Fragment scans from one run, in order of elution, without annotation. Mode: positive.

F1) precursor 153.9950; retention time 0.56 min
ProductMz & RelativeIntensity \\
78.998 & 19 \\
79.020 & 12 \\
87.907 & 17 \\
88.992 & 11 \\
90.978 & 10 \\
97.009 & 100 \\
104.995 & 14 \\
105.924 & 8 \\
106.954 & 8 \\
106.994 & 8 \\
108.966 & 9 \\
108.995 & 18 \\
110.020 & 16 \\
123.007 & 12 \\
123.982 & 11 \\
124.010 & 9 \\
124.982 & 10 \\
125.954 & 8 \\
135.015 & 10 \\
138.954 & 10 \\
141.015 & 14 \\
142.996 & 8 \\

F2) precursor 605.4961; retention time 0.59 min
ProductMz & RelativeIntensity \\
137.925 & 8 \\
150.949 & 5 \\
152.948 & 54 \\
155.934 & 23 \\
168.958 & 8 \\
170.958 & 100 \\
172.959 & 4 \\
173.945 & 10 \\
188.966 & 14 \\
247.931 & 6 \\
321.931 & 6 \\
453.951 & 6 \\
536.496 & 9 \\
544.497 & 7 \\
545.491 & 87 \\
545.990 & 25 \\
546.490 & 12 \\
565.964 & 12 \\
566.491 & 10 \\
566.962 & 5 \\
566.993 & 6 \\
575.495 & 17 \\

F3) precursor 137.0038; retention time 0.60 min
ProductMz & RelativeIntensity \\
76.997 & 11 \\
77.987 & 45 \\
78.997 & 4 \\
80.006 & 3 \\
82.058 & 4 \\
85.964 & 8 \\
86.004 & 23 \\
86.993 & 72 \\
87.030 & 4 \\
87.930 & 4 \\
91.976 & 4 \\
91.989 & 4 \\
95.009 & 100 \\
95.998 & 52 \\
97.006 & 11 \\
104.014 & 58 \\
113.018 & 4 \\
116.007 & 8 \\
116.999 & 6 \\
118.948 & 4 \\
120.964 & 7 \\
125.014 & 11 \\

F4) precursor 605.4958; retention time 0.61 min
ProductMz & RelativeIntensity \\
95.010 & 6 \\
137.924 & 9 \\
150.952 & 7 \\
152.948 & 41 \\
154.945 & 6 \\
155.934 & 13 \\
168.962 & 8 \\
170.958 & 100 \\
171.963 & 5 \\
173.945 & 6 \\
188.969 & 23 \\
247.932 & 10 \\
250.917 & 5 \\
321.929 & 6 \\
536.479 & 7 \\
544.490 & 5 \\
545.490 & 71 \\
545.991 & 16 \\
546.487 & 6 \\
565.976 & 10 \\
566.486 & 8 \\
575.490 & 14 \\

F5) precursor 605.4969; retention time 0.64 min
ProductMz & RelativeIntensity \\
150.953 & 6 \\
152.948 & 44 \\
155.937 & 23 \\
168.963 & 9 \\
170.958 & 100 \\
173.947 & 6 \\
188.970 & 19 \\
236.968 & 4 \\
247.935 & 11 \\
321.927 & 5 \\
453.947 & 6 \\
489.480 & 7 \\
536.485 & 8 \\
536.987 & 4 \\
544.492 & 5 \\
545.491 & 75 \\
545.985 & 17 \\
546.489 & 11 \\
565.971 & 8 \\
566.489 & 6 \\
575.489 & 19 \\
576.003 & 6 \\

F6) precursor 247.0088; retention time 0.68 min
ProductMz & RelativeIntensity \\
90.902 & 8 \\
97.009 & 4 \\
109.978 & 5 \\
125.002 & 20 \\
125.973 & 5 \\
126.922 & 5 \\
127.989 & 3 \\
140.998 & 14 \\
142.979 & 5 \\
143.012 & 39 \\
143.983 & 40 \\
153.893 & 24 \\
159.007 & 100 \\
168.919 & 24 \\
168.992 & 36 \\
171.905 & 33 \\
171.979 & 9 \\
173.904 & 4 \\
186.928 & 41 \\
187.003 & 53 \\
189.914 & 8 \\

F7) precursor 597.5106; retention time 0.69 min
ProductMz & RelativeIntensity \\
152.949 & 11 \\
154.930 & 8 \\
154.989 & 12 \\
170.959 & 9 \\
173.944 & 8 \\
188.968 & 14 \\
395.488 & 13 \\
418.834 & 7 \\
451.490 & 7 \\
453.952 & 8 \\
498.495 & 11 \\
505.992 & 6 \\
507.492 & 9 \\
519.415 & 7 \\
519.512 & 7 \\
528.498 & 100 \\
529.004 & 48 \\
529.509 & 8 \\
537.508 & 22 \\
545.489 & 13 \\
546.995 & 7 \\
565.975 & 7 \\

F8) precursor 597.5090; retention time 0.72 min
ProductMz & RelativeIntensity \\
152.952 & 12 \\
153.004 & 8 \\
154.989 & 9 \\
155.935 & 4 \\
170.958 & 7 \\
245.930 & 5 \\
321.931 & 5 \\
426.872 & 7 \\
433.946 & 6 \\
443.253 & 5 \\
451.491 & 8 \\
454.921 & 4 \\
460.493 & 5 \\
507.502 & 9 \\
519.503 & 9 \\
528.499 & 100 \\
528.751 & 5 \\
528.991 & 7 \\
529.504 & 5 \\
545.968 & 7 \\
546.514 & 4 \\
565.966 & 7 \\

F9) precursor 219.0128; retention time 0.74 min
ProductMz & RelativeIntensity \\
79.018 & 4 \\
97.009 & 10 \\
99.003 & 9 \\
110.988 & 6 \\
125.973 & 4 \\
134.959 & 5 \\
140.997 & 18 \\
143.985 & 33 \\
157.012 & 4 \\
158.953 & 11 \\
159.008 & 100 \\
200.990 & 6 \\
219.011 & 18 \\

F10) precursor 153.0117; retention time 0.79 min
ProductMz & RelativeIntensity \\
72.934 & 5 \\
74.930 & 5 \\
78.996 & 26 \\
89.000 & 5 \\
90.914 & 4 \\
97.008 & 100 \\
101.015 & 15 \\
104.997 & 13 \\
108.953 & 4 \\
108.993 & 6 \\
109.010 & 7 \\
110.016 & 11 \\
118.018 & 14 \\
122.969 & 11 \\
123.007 & 11 \\
127.001 & 12 \\
138.966 & 5 \\
140.979 & 16 \\
141.016 & 20 \\
141.989 & 14 \\
143.000 & 7 \\
150.965 & 7 \\

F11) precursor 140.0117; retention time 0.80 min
ProductMz & RelativeIntensity \\
69.979 & 10 \\
76.967 & 11 \\
78.995 & 17 \\
80.990 & 8 \\
86.994 & 9 \\
92.991 & 9 \\
94.974 & 11 \\
97.008 & 80 \\
99.003 & 100 \\
101.992 & 26 \\
103.979 & 10 \\
107.943 & 8 \\
108.969 & 12 \\
110.006 & 9 \\
113.018 & 11 \\
117.014 & 29 \\
117.982 & 8 \\
119.004 & 11 \\
122.988 & 12 \\
124.964 & 14 \\
124.999 & 18 \\
126.995 & 12 \\

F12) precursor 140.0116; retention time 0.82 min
ProductMz & RelativeIntensity \\
78.995 & 100 \\
79.984 & 16 \\
80.027 & 11 \\
80.997 & 11 \\
90.976 & 9 \\
97.006 & 93 \\
97.992 & 23 \\
99.004 & 74 \\
101.984 & 10 \\
102.006 & 13 \\
104.010 & 15 \\
106.966 & 13 \\
108.969 & 39 \\
109.979 & 11 \\
110.010 & 26 \\
118.999 & 14 \\
120.994 & 11 \\
124.954 & 15 \\
124.993 & 31 \\
125.973 & 5 \\
128.999 & 9 \\
137.951 & 14 \\

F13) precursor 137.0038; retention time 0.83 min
ProductMz & RelativeIntensity \\
76.998 & 6 \\
77.987 & 20 \\
86.003 & 29 \\
86.993 & 59 \\
87.991 & 4 \\
90.952 & 3 \\
91.987 & 4 \\
95.009 & 83 \\
95.111 & 3 \\
95.998 & 100 \\
97.004 & 11 \\
104.014 & 22 \\
116.005 & 7 \\
125.011 & 11 \\

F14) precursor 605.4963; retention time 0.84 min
ProductMz & RelativeIntensity \\
137.923 & 5 \\
150.950 & 4 \\
152.948 & 47 \\
153.945 & 4 \\
154.944 & 6 \\
155.934 & 16 \\
170.958 & 100 \\
185.952 & 5 \\
188.969 & 18 \\
247.931 & 10 \\
321.925 & 7 \\
489.485 & 6 \\
536.494 & 8 \\
545.493 & 75 \\
545.988 & 19 \\
546.493 & 5 \\
565.974 & 9 \\
566.487 & 11 \\
566.970 & 5 \\
575.494 & 12 \\
575.998 & 4 \\
576.506 & 4 \\

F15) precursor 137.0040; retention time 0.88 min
ProductMz & RelativeIntensity \\
77.986 & 6 \\
78.999 & 7 \\
79.020 & 3 \\
86.003 & 32 \\
86.053 & 4 \\
86.993 & 100 \\
87.093 & 6 \\
87.925 & 3 \\
87.996 & 18 \\
88.993 & 3 \\
94.979 & 4 \\
95.009 & 79 \\
95.053 & 3 \\
95.999 & 72 \\
102.955 & 4 \\
104.014 & 36 \\
105.016 & 7 \\
107.002 & 3 \\
116.004 & 6 \\
118.948 & 3 \\
122.972 & 4 \\
125.013 & 4 \\

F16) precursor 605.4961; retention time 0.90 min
ProductMz & RelativeIntensity \\
137.922 & 8 \\
152.949 & 63 \\
153.011 & 5 \\
153.946 & 10 \\
155.935 & 17 \\
168.962 & 6 \\
170.959 & 100 \\
171.956 & 10 \\
172.956 & 5 \\
173.942 & 9 \\
188.969 & 30 \\
229.921 & 5 \\
247.932 & 7 \\
321.923 & 8 \\
489.477 & 5 \\
536.490 & 5 \\
545.491 & 84 \\
545.995 & 35 \\
565.974 & 6 \\
566.487 & 9 \\
575.484 & 11 \\
575.997 & 5 \\

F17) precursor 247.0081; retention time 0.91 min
ProductMz & RelativeIntensity \\
80.994 & 6 \\
90.904 & 24 \\
97.009 & 10 \\
108.914 & 9 \\
109.979 & 9 \\
125.002 & 42 \\
126.925 & 12 \\
140.997 & 34 \\
143.011 & 34 \\
143.983 & 27 \\
153.895 & 28 \\
159.008 & 100 \\
160.014 & 4 \\
168.890 & 4 \\
168.918 & 35 \\
168.991 & 51 \\
171.905 & 38 \\
171.977 & 5 \\
186.928 & 50 \\
187.002 & 91 \\
189.913 & 10 \\
204.937 & 4 \\

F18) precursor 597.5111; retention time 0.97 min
ProductMz & RelativeIntensity \\
136.978 & 4 \\
152.949 & 11 \\
154.985 & 7 \\
170.955 & 17 \\
173.003 & 5 \\
186.988 & 5 \\
256.968 & 4 \\
319.863 & 4 \\
451.489 & 6 \\
498.503 & 11 \\
507.499 & 16 \\
519.488 & 24 \\
519.733 & 5 \\
528.497 & 100 \\
528.997 & 5 \\
529.478 & 6 \\
537.499 & 13 \\
538.499 & 6 \\
545.486 & 8 \\
546.491 & 6 \\
564.898 & 4 \\
565.960 & 7 \\

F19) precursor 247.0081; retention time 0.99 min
ProductMz & RelativeIntensity \\
90.904 & 10 \\
108.914 & 6 \\
109.980 & 3 \\
123.007 & 4 \\
125.003 & 20 \\
140.997 & 9 \\
142.981 & 6 \\
143.012 & 38 \\
143.982 & 23 \\
145.009 & 3 \\
153.895 & 5 \\
159.008 & 100 \\
159.993 & 3 \\
166.030 & 3 \\
168.917 & 16 \\
168.992 & 22 \\
171.904 & 22 \\
186.929 & 44 \\
187.002 & 38 \\
188.006 & 3 \\
189.910 & 7 \\
204.938 & 5 \\

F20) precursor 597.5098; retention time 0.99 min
ProductMz & RelativeIntensity \\
73.005 & 8 \\
120.944 & 7 \\
155.935 & 9 \\
170.957 & 17 \\
172.995 & 10 \\
193.956 & 8 \\
247.934 & 14 \\
321.926 & 13 \\
451.504 & 6 \\
453.973 & 6 \\
463.490 & 9 \\
472.483 & 19 \\
498.489 & 9 \\
507.508 & 10 \\
519.489 & 30 \\
528.499 & 100 \\
529.000 & 16 \\
537.501 & 23 \\
538.514 & 6 \\
545.498 & 12 \\
546.960 & 7 \\
565.969 & 11 \\

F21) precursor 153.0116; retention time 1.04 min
ProductMz & RelativeIntensity \\
72.935 & 7 \\
78.997 & 40 \\
79.021 & 9 \\
88.958 & 9 \\
90.978 & 6 \\
97.008 & 100 \\
101.014 & 9 \\
104.962 & 5 \\
104.994 & 20 \\
106.974 & 5 \\
108.990 & 13 \\
109.011 & 5 \\
110.019 & 11 \\
118.016 & 9 \\
122.972 & 6 \\
123.008 & 22 \\
132.954 & 5 \\
138.962 & 7 \\
139.001 & 14 \\
140.980 & 39 \\
141.016 & 9 \\
141.989 & 16 \\

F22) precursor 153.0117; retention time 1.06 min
ProductMz & RelativeIntensity \\
78.998 & 17 \\
88.966 & 5 \\
88.991 & 6 \\
90.950 & 6 \\
92.999 & 5 \\
97.008 & 100 \\
104.996 & 25 \\
105.967 & 4 \\
109.011 & 9 \\
110.001 & 4 \\
110.022 & 9 \\
118.015 & 8 \\
120.995 & 5 \\
122.973 & 6 \\
123.009 & 34 \\
123.976 & 7 \\
132.012 & 6 \\
139.000 & 6 \\
140.980 & 27 \\
141.016 & 29 \\
141.990 & 21 \\
150.967 & 5 \\

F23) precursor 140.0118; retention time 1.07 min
ProductMz & RelativeIntensity \\
78.993 & 22 \\
79.021 & 5 \\
90.992 & 8 \\
97.008 & 100 \\
99.003 & 40 \\
101.993 & 12 \\
108.989 & 4 \\
109.978 & 6 \\
115.019 & 5 \\
117.013 & 5 \\
123.981 & 5 \\
124.966 & 27 \\
125.002 & 6 \\

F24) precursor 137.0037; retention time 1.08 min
ProductMz & RelativeIntensity \\
77.965 & 5 \\
77.988 & 43 \\
78.998 & 10 \\
86.004 & 18 \\
86.971 & 4 \\
86.992 & 75 \\
87.923 & 3 \\
87.967 & 4 \\
87.990 & 16 \\
88.967 & 5 \\
95.009 & 68 \\
96.000 & 100 \\
97.002 & 12 \\
100.993 & 3 \\
101.998 & 3 \\
104.015 & 27 \\
105.003 & 5 \\
116.007 & 12 \\
117.998 & 4 \\
120.962 & 4 \\
125.011 & 9 \\

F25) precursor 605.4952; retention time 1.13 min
ProductMz & RelativeIntensity \\
137.923 & 15 \\
150.950 & 7 \\
152.948 & 43 \\
153.948 & 17 \\
155.936 & 30 \\
170.959 & 100 \\
173.945 & 12 \\
175.988 & 7 \\
185.948 & 6 \\
188.970 & 6 \\
245.938 & 6 \\
299.929 & 7 \\
320.923 & 6 \\
321.937 & 8 \\
536.464 & 6 \\
545.491 & 90 \\
545.992 & 25 \\
546.500 & 6 \\
565.975 & 11 \\
566.488 & 7 \\
575.485 & 5 \\
576.008 & 12 \\

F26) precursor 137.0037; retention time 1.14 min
ProductMz & RelativeIntensity \\
76.997 & 7 \\
77.971 & 4 \\
77.988 & 23 \\
78.948 & 4 \\
79.042 & 3 \\
86.004 & 38 \\
86.993 & 64 \\
88.001 & 7 \\
90.947 & 3 \\
91.987 & 3 \\
95.009 & 100 \\
95.999 & 83 \\
96.997 & 9 \\
100.002 & 4 \\
103.998 & 13 \\
104.015 & 49 \\
105.946 & 6 \\
116.007 & 17 \\

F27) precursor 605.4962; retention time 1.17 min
ProductMz & RelativeIntensity \\
95.010 & 6 \\
114.986 & 5 \\
137.922 & 7 \\
150.953 & 12 \\
152.949 & 38 \\
153.948 & 9 \\
154.949 & 8 \\
155.936 & 21 \\
168.963 & 8 \\
170.958 & 83 \\
173.946 & 7 \\
188.972 & 16 \\
247.934 & 11 \\
321.927 & 7 \\
536.996 & 6 \\
544.483 & 10 \\
545.491 & 100 \\
545.991 & 29 \\
546.493 & 11 \\
565.970 & 9 \\
566.489 & 12 \\
575.497 & 21 \\

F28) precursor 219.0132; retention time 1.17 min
ProductMz & RelativeIntensity \\
78.997 & 4 \\
97.009 & 17 \\
99.004 & 9 \\
106.957 & 4 \\
107.999 & 4 \\
108.956 & 8 \\
122.984 & 7 \\
134.956 & 7 \\
135.076 & 4 \\
138.946 & 5 \\
140.996 & 12 \\
143.932 & 9 \\
143.985 & 33 \\
145.983 & 10 \\
150.002 & 4 \\
150.948 & 4 \\
151.975 & 5 \\
157.014 & 6 \\
159.007 & 100 \\
161.001 & 5 \\
195.988 & 4 \\
205.983 & 6 \\

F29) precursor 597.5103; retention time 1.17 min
ProductMz & RelativeIntensity \\
136.978 & 15 \\
154.985 & 14 \\
155.995 & 7 \\
170.958 & 15 \\
171.956 & 7 \\
172.994 & 18 \\
188.970 & 8 \\
265.946 & 9 \\
343.375 & 9 \\
362.925 & 7 \\
451.498 & 11 \\
472.492 & 8 \\
498.493 & 11 \\
507.502 & 23 \\
519.497 & 30 \\
519.742 & 11 \\
520.505 & 11 \\
528.500 & 100 \\
528.999 & 35 \\
543.967 & 10 \\
545.499 & 16 \\
545.967 & 9 \\

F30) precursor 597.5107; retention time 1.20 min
ProductMz & RelativeIntensity \\
95.009 & 7 \\
136.978 & 10 \\
154.985 & 8 \\
155.936 & 8 \\
170.962 & 7 \\
173.001 & 8 \\
247.934 & 8 \\
321.936 & 8 \\
416.972 & 9 \\
440.895 & 8 \\
442.489 & 11 \\
451.494 & 7 \\
498.484 & 7 \\
517.860 & 7 \\
519.491 & 45 \\
519.990 & 10 \\
520.504 & 9 \\
528.497 & 100 \\
529.005 & 23 \\
538.026 & 8 \\
545.491 & 13 \\
545.978 & 7 \\

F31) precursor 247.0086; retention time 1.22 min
ProductMz & RelativeIntensity \\
108.915 & 8 \\
109.978 & 7 \\
125.000 & 17 \\
125.976 & 4 \\
126.922 & 4 \\
140.997 & 13 \\
143.012 & 34 \\
143.985 & 26 \\
144.019 & 4 \\
153.896 & 20 \\
157.009 & 4 \\
159.008 & 100 \\
168.919 & 26 \\
168.994 & 27 \\
171.906 & 41 \\
173.902 & 6 \\
185.005 & 4 \\
186.929 & 54 \\
187.003 & 46 \\
188.929 & 6 \\
189.912 & 4 \\
204.944 & 6 \\

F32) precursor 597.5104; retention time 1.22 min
ProductMz & RelativeIntensity \\
155.938 & 15 \\
170.957 & 8 \\
185.946 & 8 \\
247.937 & 11 \\
297.959 & 6 \\
319.938 & 7 \\
321.928 & 5 \\
431.932 & 6 \\
451.496 & 13 \\
474.864 & 6 \\
494.984 & 6 \\
498.959 & 7 \\
519.492 & 52 \\
528.500 & 100 \\
528.552 & 7 \\
528.970 & 7 \\
529.006 & 6 \\
537.058 & 6 \\
537.506 & 12 \\
540.011 & 8 \\
545.484 & 8 \\
565.967 & 13 \\

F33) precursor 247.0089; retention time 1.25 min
ProductMz & RelativeIntensity \\
87.906 & 5 \\
90.903 & 20 \\
108.913 & 12 \\
118.903 & 4 \\
125.002 & 19 \\
125.974 & 4 \\
126.926 & 4 \\
140.998 & 19 \\
143.014 & 44 \\
143.983 & 23 \\
144.017 & 5 \\
153.897 & 23 \\
157.009 & 4 \\
159.008 & 100 \\
168.918 & 24 \\
168.992 & 23 \\
171.902 & 25 \\
173.905 & 5 \\
186.929 & 44 \\
187.002 & 58 \\
189.917 & 20 \\
204.952 & 4 \\

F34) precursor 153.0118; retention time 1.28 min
ProductMz & RelativeIntensity \\
78.998 & 27 \\
79.021 & 14 \\
88.990 & 5 \\
90.943 & 5 \\
97.008 & 100 \\
100.000 & 6 \\
101.013 & 12 \\
104.958 & 10 \\
104.994 & 10 \\
106.976 & 6 \\
109.012 & 14 \\
110.021 & 6 \\
120.989 & 7 \\
122.971 & 6 \\
123.008 & 21 \\
123.992 & 5 \\
124.987 & 5 \\
132.015 & 11 \\
139.001 & 7 \\
140.979 & 32 \\
141.015 & 15 \\
150.963 & 19 \\

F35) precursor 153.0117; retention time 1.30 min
ProductMz & RelativeIntensity \\
74.932 & 10 \\
78.996 & 27 \\
79.020 & 20 \\
81.016 & 5 \\
88.989 & 6 \\
90.951 & 8 \\
97.007 & 100 \\
101.000 & 7 \\
104.995 & 11 \\
109.014 & 20 \\
110.019 & 21 \\
115.019 & 6 \\
118.017 & 10 \\
123.007 & 16 \\
123.930 & 4 \\
132.015 & 6 \\
140.961 & 8 \\
140.980 & 41 \\
141.018 & 20 \\
141.987 & 10 \\
143.005 & 4 \\
143.968 & 5 \\

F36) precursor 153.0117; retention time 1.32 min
ProductMz & RelativeIntensity \\
78.995 & 35 \\
79.019 & 5 \\
90.981 & 21 \\
96.984 & 4 \\
97.007 & 100 \\
101.015 & 10 \\
104.925 & 5 \\
104.994 & 15 \\
106.974 & 9 \\
108.988 & 10 \\
109.010 & 24 \\
109.963 & 5 \\
111.021 & 5 \\
116.917 & 9 \\
118.017 & 17 \\
123.011 & 20 \\
124.988 & 5 \\
125.992 & 4 \\
132.014 & 6 \\
139.002 & 11 \\
140.979 & 44 \\
141.016 & 29 \\

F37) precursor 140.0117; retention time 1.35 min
ProductMz & RelativeIntensity \\
78.993 & 27 \\
79.010 & 14 \\
89.975 & 9 \\
97.008 & 100 \\
99.006 & 39 \\
104.954 & 20 \\
106.983 & 16 \\
107.967 & 15 \\
109.979 & 8 \\
110.009 & 39 \\
115.017 & 13 \\
116.965 & 17 \\
117.014 & 27 \\
122.968 & 11 \\
123.005 & 6 \\
123.976 & 6 \\
125.959 & 4 \\
127.953 & 27 \\

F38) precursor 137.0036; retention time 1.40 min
ProductMz & RelativeIntensity \\
69.985 & 3 \\
74.010 & 3 \\
76.997 & 3 \\
77.988 & 24 \\
78.031 & 5 \\
86.001 & 32 \\
86.992 & 61 \\
87.926 & 6 \\
87.973 & 4 \\
88.053 & 5 \\
94.991 & 12 \\
95.010 & 78 \\
95.999 & 100 \\
97.004 & 25 \\
104.014 & 31 \\
104.037 & 3 \\
104.127 & 3 \\
108.000 & 13 \\
116.004 & 10 \\
116.994 & 4 \\
123.037 & 7 \\
125.012 & 3 \\

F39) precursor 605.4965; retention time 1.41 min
ProductMz & RelativeIntensity \\
123.988 & 4 \\
137.925 & 8 \\
152.949 & 49 \\
155.936 & 17 \\
170.959 & 100 \\
171.957 & 4 \\
173.949 & 7 \\
185.947 & 4 \\
188.969 & 17 \\
265.944 & 4 \\
319.930 & 6 \\
321.925 & 6 \\
341.938 & 5 \\
453.958 & 4 \\
536.482 & 5 \\
545.491 & 84 \\
545.906 & 7 \\
545.998 & 18 \\
565.960 & 6 \\
566.490 & 6 \\
566.955 & 4 \\
575.491 & 17 \\

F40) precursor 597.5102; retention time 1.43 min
ProductMz & RelativeIntensity \\
136.973 & 7 \\
140.971 & 6 \\
152.945 & 11 \\
154.980 & 10 \\
170.960 & 14 \\
321.931 & 7 \\
333.384 & 6 \\
395.484 & 7 \\
433.486 & 9 \\
442.490 & 9 \\
472.485 & 7 \\
472.666 & 9 \\
480.698 & 7 \\
498.493 & 10 \\
507.500 & 8 \\
519.495 & 23 \\
519.990 & 9 \\
528.498 & 100 \\
529.001 & 17 \\
529.503 & 7 \\
537.501 & 21 \\
565.961 & 16 \\

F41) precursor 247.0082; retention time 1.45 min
ProductMz & RelativeIntensity \\
78.999 & 4 \\
90.902 & 5 \\
97.009 & 10 \\
99.004 & 12 \\
108.913 & 6 \\
125.002 & 32 \\
125.971 & 9 \\
140.994 & 7 \\
141.019 & 3 \\
143.012 & 46 \\
143.985 & 59 \\
153.895 & 27 \\
157.012 & 6 \\
159.008 & 100 \\
167.003 & 5 \\
168.919 & 26 \\
168.991 & 33 \\
171.905 & 46 \\
173.899 & 5 \\
186.928 & 44 \\
187.003 & 70 \\
189.918 & 15 \\

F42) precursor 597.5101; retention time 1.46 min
ProductMz & RelativeIntensity \\
95.006 & 7 \\
136.973 & 10 \\
170.958 & 8 \\
172.957 & 7 \\
215.019 & 9 \\
247.932 & 8 \\
256.969 & 9 \\
321.926 & 9 \\
433.936 & 7 \\
442.413 & 7 \\
451.495 & 31 \\
452.000 & 9 \\
507.508 & 12 \\
519.492 & 12 \\
528.498 & 100 \\
529.000 & 36 \\
529.487 & 10 \\
537.490 & 20 \\
545.496 & 17 \\
545.964 & 12 \\
565.971 & 25 \\
566.941 & 11 \\

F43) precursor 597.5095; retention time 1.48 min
ProductMz & RelativeIntensity \\
136.975 & 13 \\
155.941 & 6 \\
166.033 & 6 \\
168.979 & 6 \\
172.998 & 8 \\
173.947 & 7 \\
247.933 & 11 \\
321.924 & 15 \\
339.262 & 6 \\
395.423 & 6 \\
397.437 & 6 \\
451.490 & 11 \\
507.502 & 12 \\
519.493 & 40 \\
520.002 & 11 \\
522.443 & 6 \\
528.495 & 100 \\
529.002 & 21 \\
529.483 & 7 \\
537.498 & 10 \\
545.497 & 21 \\
563.979 & 6 \\

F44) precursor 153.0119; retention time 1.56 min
ProductMz & RelativeIntensity \\
78.997 & 63 \\
90.982 & 9 \\
92.011 & 9 \\
97.007 & 100 \\
101.015 & 20 \\
104.997 & 14 \\
105.969 & 11 \\
106.978 & 8 \\
108.991 & 26 \\
110.021 & 35 \\
118.017 & 22 \\
122.970 & 35 \\
123.006 & 36 \\
123.981 & 9 \\
132.019 & 25 \\
137.027 & 9 \\
139.003 & 13 \\
140.980 & 44 \\
141.015 & 30 \\
141.986 & 30 \\
150.954 & 9 \\
150.970 & 11 \\

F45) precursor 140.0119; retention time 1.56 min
ProductMz & RelativeIntensity \\
78.925 & 5 \\
78.986 & 13 \\
80.991 & 22 \\
92.983 & 15 \\
97.008 & 100 \\
99.003 & 16 \\
104.960 & 7 \\
106.958 & 7 \\
108.970 & 8 \\
108.993 & 12 \\
109.015 & 8 \\
109.942 & 12 \\
111.983 & 7 \\
113.018 & 8 \\
116.953 & 10 \\
119.001 & 10 \\
124.965 & 28 \\
125.000 & 8 \\
125.973 & 13 \\
127.988 & 7 \\
133.993 & 8 \\
137.992 & 4 \\

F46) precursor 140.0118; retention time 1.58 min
ProductMz & RelativeIntensity \\
78.995 & 17 \\
80.988 & 7 \\
90.968 & 7 \\
97.008 & 100 \\
99.002 & 84 \\
103.998 & 11 \\
109.008 & 7 \\
111.996 & 6 \\
122.968 & 5 \\
123.981 & 4 \\
124.961 & 5 \\
124.996 & 6 \\
125.962 & 18 \\
129.971 & 9 \\
137.949 & 7 \\

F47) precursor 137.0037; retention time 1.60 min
ProductMz & RelativeIntensity \\
76.997 & 6 \\
77.987 & 10 \\
86.003 & 14 \\
86.992 & 88 \\
87.994 & 6 \\
95.010 & 100 \\
95.999 & 55 \\
97.006 & 12 \\
102.953 & 4 \\
104.014 & 33 \\
105.013 & 8 \\
108.018 & 4 \\
115.992 & 3 \\
116.009 & 13 \\
120.966 & 5 \\

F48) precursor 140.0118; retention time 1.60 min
ProductMz & RelativeIntensity \\
78.995 & 26 \\
80.074 & 6 \\
80.991 & 9 \\
87.990 & 10 \\
88.971 & 11 \\
93.979 & 25 \\
96.978 & 16 \\
97.008 & 100 \\
99.003 & 89 \\
101.007 & 11 \\
106.991 & 10 \\
108.992 & 15 \\
115.017 & 31 \\
117.014 & 39 \\
122.964 & 10 \\
124.966 & 34 \\
126.977 & 10 \\
127.969 & 8 \\
127.986 & 10 \\

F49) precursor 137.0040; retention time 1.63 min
ProductMz & RelativeIntensity \\
73.980 & 3 \\
76.996 & 14 \\
77.988 & 22 \\
78.996 & 5 \\
80.008 & 4 \\
86.004 & 37 \\
86.993 & 85 \\
88.003 & 6 \\
89.922 & 3 \\
95.010 & 100 \\
96.000 & 59 \\
97.008 & 7 \\
99.007 & 6 \\
100.990 & 4 \\
104.014 & 49 \\
105.010 & 4 \\
108.010 & 3 \\
116.997 & 4 \\
125.012 & 9 \\

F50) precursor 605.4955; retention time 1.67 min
ProductMz & RelativeIntensity \\
123.994 & 9 \\
137.923 & 7 \\
150.955 & 8 \\
152.949 & 47 \\
154.949 & 6 \\
155.934 & 19 \\
168.964 & 10 \\
170.958 & 79 \\
171.960 & 7 \\
173.944 & 7 \\
188.967 & 21 \\
245.941 & 8 \\
247.929 & 7 \\
256.968 & 7 \\
319.931 & 8 \\
433.954 & 9 \\
489.476 & 10 \\
545.489 & 100 \\
545.992 & 20 \\
546.491 & 11 \\
566.488 & 13 \\
575.487 & 13 \\

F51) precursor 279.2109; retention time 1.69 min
ProductMz & RelativeIntensity \\
79.049 & 2 \\
85.061 & 4 \\
96.084 & 2 \\
99.097 & 3 \\
112.077 & 23 \\
113.084 & 3 \\
114.092 & 10 \\
121.062 & 2 \\
131.090 & 2 \\
132.084 & 3 \\
134.080 & 2 \\
134.098 & 4 \\
136.111 & 2 \\
148.110 & 6 \\
166.123 & 19 \\
167.127 & 2 \\
214.766 & 2 \\
219.150 & 2 \\
247.182 & 35 \\
248.185 & 4 \\
277.194 & 5 \\
279.208 & 100 \\

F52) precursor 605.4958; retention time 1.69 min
ProductMz & RelativeIntensity \\
123.991 & 8 \\
137.925 & 14 \\
150.953 & 6 \\
152.947 & 57 \\
155.935 & 16 \\
168.964 & 12 \\
170.958 & 100 \\
171.963 & 7 \\
173.948 & 7 \\
188.967 & 18 \\
247.935 & 9 \\
248.920 & 6 \\
342.919 & 6 \\
536.488 & 9 \\
545.001 & 7 \\
545.489 & 56 \\
545.942 & 7 \\
545.989 & 17 \\
546.484 & 11 \\
565.966 & 8 \\
566.485 & 7 \\
575.494 & 12 \\

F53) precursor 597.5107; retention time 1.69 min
ProductMz & RelativeIntensity \\
95.011 & 12 \\
150.964 & 12 \\
154.988 & 7 \\
170.955 & 8 \\
186.992 & 8 \\
247.928 & 8 \\
248.915 & 9 \\
451.487 & 15 \\
453.946 & 8 \\
498.498 & 12 \\
498.737 & 8 \\
519.489 & 30 \\
519.732 & 8 \\
528.451 & 8 \\
528.500 & 100 \\
529.008 & 15 \\
529.486 & 7 \\
537.208 & 8 \\
537.507 & 18 \\
545.495 & 9 \\
545.957 & 17 \\
565.962 & 21 \\

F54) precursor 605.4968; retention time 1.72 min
ProductMz & RelativeIntensity \\
135.933 & 6 \\
137.924 & 7 \\
152.948 & 59 \\
155.934 & 21 \\
167.958 & 5 \\
170.958 & 100 \\
171.955 & 5 \\
172.955 & 7 \\
173.946 & 7 \\
188.972 & 18 \\
319.941 & 5 \\
321.939 & 5 \\
411.929 & 6 \\
527.321 & 5 \\
535.487 & 7 \\
536.485 & 10 \\
545.489 & 73 \\
545.986 & 22 \\
565.972 & 11 \\
566.958 & 6 \\
575.495 & 27 \\
575.990 & 7 \\

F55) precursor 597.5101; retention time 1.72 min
ProductMz & RelativeIntensity \\
95.011 & 5 \\
136.976 & 6 \\
152.948 & 8 \\
153.993 & 5 \\
154.987 & 7 \\
173.001 & 5 \\
321.931 & 11 \\
411.942 & 5 \\
439.489 & 5 \\
472.476 & 5 \\
498.494 & 12 \\
507.490 & 10 \\
519.494 & 28 \\
519.998 & 5 \\
528.498 & 100 \\
528.837 & 5 \\
528.997 & 17 \\
529.504 & 20 \\
537.507 & 18 \\
538.008 & 8 \\
545.953 & 10 \\
565.965 & 11 \\

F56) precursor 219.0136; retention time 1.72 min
ProductMz & RelativeIntensity \\
78.997 & 5 \\
89.999 & 4 \\
97.009 & 8 \\
99.003 & 4 \\
122.985 & 11 \\
125.972 & 9 \\
128.964 & 6 \\
134.095 & 4 \\
140.996 & 27 \\
141.998 & 6 \\
142.975 & 6 \\
143.930 & 7 \\
143.985 & 36 \\
157.012 & 6 \\
158.906 & 8 \\
158.955 & 20 \\
159.009 & 100 \\
160.013 & 6 \\
161.041 & 4 \\
175.038 & 4 \\
194.984 & 4 \\
219.011 & 7 \\

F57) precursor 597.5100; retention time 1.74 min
ProductMz & RelativeIntensity \\
136.974 & 12 \\
154.987 & 7 \\
188.967 & 5 \\
188.998 & 4 \\
254.972 & 5 \\
339.941 & 6 \\
433.936 & 6 \\
482.494 & 6 \\
498.496 & 7 \\
507.506 & 5 \\
519.450 & 4 \\
519.488 & 22 \\
519.993 & 4 \\
528.499 & 100 \\
529.001 & 11 \\
529.999 & 5 \\
537.508 & 13 \\
545.486 & 8 \\
545.996 & 5 \\
553.561 & 4 \\
558.505 & 4 \\
565.970 & 6 \\

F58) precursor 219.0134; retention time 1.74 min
ProductMz & RelativeIntensity \\
97.003 & 7 \\
98.973 & 5 \\
99.003 & 29 \\
109.943 & 5 \\
115.054 & 5 \\
118.077 & 6 \\
122.986 & 18 \\
125.973 & 12 \\
134.004 & 7 \\
134.959 & 5 \\
143.982 & 59 \\
144.008 & 6 \\
145.977 & 6 \\
149.000 & 6 \\
152.963 & 6 \\
157.008 & 8 \\
158.954 & 5 \\
159.008 & 100 \\
168.958 & 7 \\
177.013 & 11 \\
201.004 & 13 \\
219.010 & 10 \\

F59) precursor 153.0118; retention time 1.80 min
ProductMz & RelativeIntensity \\
78.996 & 55 \\
90.946 & 8 \\
90.985 & 9 \\
92.997 & 7 \\
97.008 & 100 \\
99.998 & 5 \\
101.014 & 18 \\
104.996 & 19 \\
108.991 & 15 \\
109.012 & 18 \\
110.020 & 36 \\
115.021 & 8 \\
118.018 & 28 \\
120.025 & 11 \\
122.966 & 8 \\
123.008 & 20 \\
127.001 & 7 \\
132.015 & 6 \\
139.003 & 5 \\
140.979 & 19 \\
141.016 & 44 \\
141.986 & 11 \\

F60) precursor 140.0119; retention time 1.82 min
ProductMz & RelativeIntensity \\
78.995 & 35 \\
79.013 & 11 \\
80.993 & 7 \\
88.986 & 8 \\
93.056 & 10 \\
96.002 & 20 \\
97.008 & 100 \\
99.004 & 78 \\
101.000 & 19 \\
101.993 & 13 \\
109.977 & 7 \\
110.011 & 26 \\
117.013 & 35 \\
118.994 & 27 \\
121.073 & 6 \\
122.952 & 20 \\
122.987 & 11 \\
123.977 & 8 \\
124.965 & 61 \\
125.972 & 14 \\
125.992 & 6 \\
126.927 & 10 \\

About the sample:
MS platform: Maxis II HD Bruker q-TOF
Run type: standard
Dataset: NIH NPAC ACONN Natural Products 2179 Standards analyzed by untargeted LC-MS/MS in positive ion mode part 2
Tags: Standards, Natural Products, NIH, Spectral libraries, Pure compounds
